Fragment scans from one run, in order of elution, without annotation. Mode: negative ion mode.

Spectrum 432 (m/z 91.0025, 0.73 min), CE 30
67.2092	100
80.7075	94

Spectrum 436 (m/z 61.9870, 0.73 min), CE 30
61.9870	100

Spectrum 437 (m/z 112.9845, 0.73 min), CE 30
60.6907	95
68.0844	100
70.5337	92
98.6762	96

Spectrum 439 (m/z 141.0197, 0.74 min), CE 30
65.0131	14
114.0087	100
141.0195	74

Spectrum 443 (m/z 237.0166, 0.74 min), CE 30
61.9869	10
77.9267	10
102.0089	22
157.0148	38
177.9018	18
180.0071	100
190.0152	43
219.9764	37
237.0165	12

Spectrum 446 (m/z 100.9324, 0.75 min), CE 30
59.0122	1
73.0279	1
100.9324	100

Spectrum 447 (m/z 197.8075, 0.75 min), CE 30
153.8986	3
160.8413	30
162.8383	79
197.8075	100

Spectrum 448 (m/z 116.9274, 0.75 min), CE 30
73.0280	1
99.9247	18
116.9274	100

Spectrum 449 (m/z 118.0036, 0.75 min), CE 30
65.9973	6
74.0235	3
79.0153	2
100.9251	10
118.0036	100

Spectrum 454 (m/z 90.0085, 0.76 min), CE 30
90.0085	100

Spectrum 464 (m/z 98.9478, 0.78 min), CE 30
82.9529	5
98.9479	100

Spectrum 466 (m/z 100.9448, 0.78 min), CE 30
84.9500	5
100.9449	100

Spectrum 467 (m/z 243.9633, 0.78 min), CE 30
98.9479	100

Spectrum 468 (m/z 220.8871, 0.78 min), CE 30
98.9479	100
220.8871	5

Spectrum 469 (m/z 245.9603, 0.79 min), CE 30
98.9479	100
100.9450	92

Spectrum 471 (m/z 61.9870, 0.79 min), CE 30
61.9870	100

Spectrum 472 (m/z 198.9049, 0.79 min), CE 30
98.9479	100

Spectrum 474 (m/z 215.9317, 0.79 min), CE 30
98.9479	100

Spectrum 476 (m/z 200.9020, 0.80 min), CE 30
98.9479	92
100.9449	100

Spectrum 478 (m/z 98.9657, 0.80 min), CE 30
82.9529	100
98.9683	16

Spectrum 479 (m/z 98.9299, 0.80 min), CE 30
82.9529	100

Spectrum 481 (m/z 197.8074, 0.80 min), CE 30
160.8414	30
162.8383	79
197.8075	100

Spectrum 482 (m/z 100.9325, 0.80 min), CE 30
84.9499	100

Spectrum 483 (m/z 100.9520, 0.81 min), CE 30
84.9500	100

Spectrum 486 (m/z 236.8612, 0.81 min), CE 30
98.9478	100

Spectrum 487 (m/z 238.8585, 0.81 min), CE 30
98.9479	100
100.9450	70

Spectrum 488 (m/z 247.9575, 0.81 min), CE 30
100.9449	100
217.7110	7

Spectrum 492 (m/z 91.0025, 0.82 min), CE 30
74.8064	100
81.2713	99

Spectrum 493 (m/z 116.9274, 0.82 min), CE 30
73.0285	2
90.0084	3
99.9247	21
116.9275	100

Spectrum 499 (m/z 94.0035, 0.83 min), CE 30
54.0842	2
61.9285	2
64.0054	38
94.0035	100

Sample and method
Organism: Arabidopsis thaliana
Mass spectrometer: Thermo Q Exactive HF hybrid Orbitrap
Run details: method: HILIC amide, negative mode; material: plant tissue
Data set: Arabidopsis Nit1 knockout metabolomics
